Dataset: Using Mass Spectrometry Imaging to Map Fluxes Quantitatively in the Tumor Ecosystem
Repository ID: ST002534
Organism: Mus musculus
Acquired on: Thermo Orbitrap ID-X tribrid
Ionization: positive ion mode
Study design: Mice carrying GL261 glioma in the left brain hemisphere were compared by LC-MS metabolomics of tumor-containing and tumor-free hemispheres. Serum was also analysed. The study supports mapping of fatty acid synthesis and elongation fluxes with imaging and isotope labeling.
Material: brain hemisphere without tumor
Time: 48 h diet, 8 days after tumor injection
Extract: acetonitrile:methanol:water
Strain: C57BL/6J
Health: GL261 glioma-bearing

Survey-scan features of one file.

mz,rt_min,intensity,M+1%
102.055,11.26,3.5e3,-
152.082,11.26,3.2e3,-
212.092,11.29,4.4e4,-
236.934,11.29,6.6e3,-
202.924,11.29,4.3e3,-
176.122,11.32,7.1e3,-
129.066,11.32,2.6e3,-
175.116,11.35,1.4e4,-
104.037,11.35,1.0e4,-
83.060,11.35,6.9e3,-
111.055,11.35,4.3e3,-
150.077,11.35,2.5e3,-
574.827,11.39,2.7e4,-
146.979,11.39,1.1e4,-
116.071,11.39,7.5e3,-
236.934,11.39,5.9e3,-
150.055,11.39,4.4e3,-
166.086,11.39,3.9e3,-
100.112,11.39,3.8e3,-
200.128,11.39,3.3e3,-
96.044,11.39,3.2e3,-
109.076,11.39,2.8e3,-
244.191,11.39,2.7e3,-
397.993,11.39,2.6e3,-
146.980,11.42,7.8e4,-
74.096,11.42,6.0e4,5
79.042,11.42,4.3e4,-
158.154,11.42,7.0e3,-
123.080,11.42,5.0e3,-
116.143,11.42,4.3e3,-
152.057,11.42,3.3e3,-
176.116,11.42,3.0e3,-
127.050,11.42,2.6e3,-
139.123,11.45,7.9e3,-
123.100,11.45,6.9e3,-
95.060,11.45,5.6e3,-
191.091,11.45,5.5e3,-
123.040,11.45,5.3e3,-
156.077,11.45,4.6e3,-
130.097,11.45,3.6e3,-
178.129,11.45,3.2e3,-
239.149,11.45,2.9e3,-
78.009,11.45,2.9e3,-
70.065,11.45,2.7e3,-
121.966,11.48,4.1e4,-
175.117,11.48,3.2e4,-
80.049,11.48,1.4e4,-
115.087,11.48,1.1e4,-
91.054,11.48,1.0e4,-
270.148,11.48,8.3e3,-
103.956,11.48,7.9e3,-
494.851,11.48,5.7e3,-
158.092,11.48,5.6e3,-
99.055,11.48,4.9e3,-
276.196,11.48,4.4e3,-
592.825,11.48,4.3e3,-
105.954,11.48,4.1e3,-
794.753,11.48,3.0e3,-
131.118,11.52,7.5e3,-
126.066,11.52,5.3e3,-
111.092,11.52,5.0e3,-
376.921,11.52,2.7e3,-
139.018,11.58,4.7e3,-
86.060,11.58,3.7e3,-
80.045,11.58,2.6e3,-
157.028,11.61,5.3e3,-
122.095,11.65,1.3e4,-
80.049,11.65,1.3e4,-
160.076,11.65,8.6e3,-
634.794,11.65,7.2e3,-
188.070,11.65,6.6e3,-
116.143,11.65,5.5e3,-
86.096,11.65,3.8e3,-
128.082,11.65,2.7e3,-
103.131,11.65,2.7e3,-
290.269,11.65,2.7e3,-
138.091,11.68,2.2e4,-
130.159,11.68,1.4e4,-
178.975,11.68,1.2e4,-
87.044,11.68,9.5e3,-
114.091,11.68,8.6e3,-
95.060,11.68,5.5e3,-
170.118,11.68,5.3e3,-
202.924,11.68,5.1e3,-
125.071,11.68,4.0e3,-
112.076,11.68,3.5e3,-
416.873,11.71,3.3e4,-
131.118,11.71,7.9e3,-
89.060,11.71,6.1e3,-
97.991,11.71,4.7e3,-
113.071,11.71,4.2e3,-
156.077,11.71,4.0e3,-
128.071,11.71,3.5e3,-
145.986,11.75,7.0e3,-
145.134,11.78,1.3e4,-
105.045,11.78,1.1e4,-
104.037,11.78,1.0e4,-
91.054,11.78,6.0e3,-
72.081,11.78,5.8e3,-
116.071,11.78,5.6e3,-
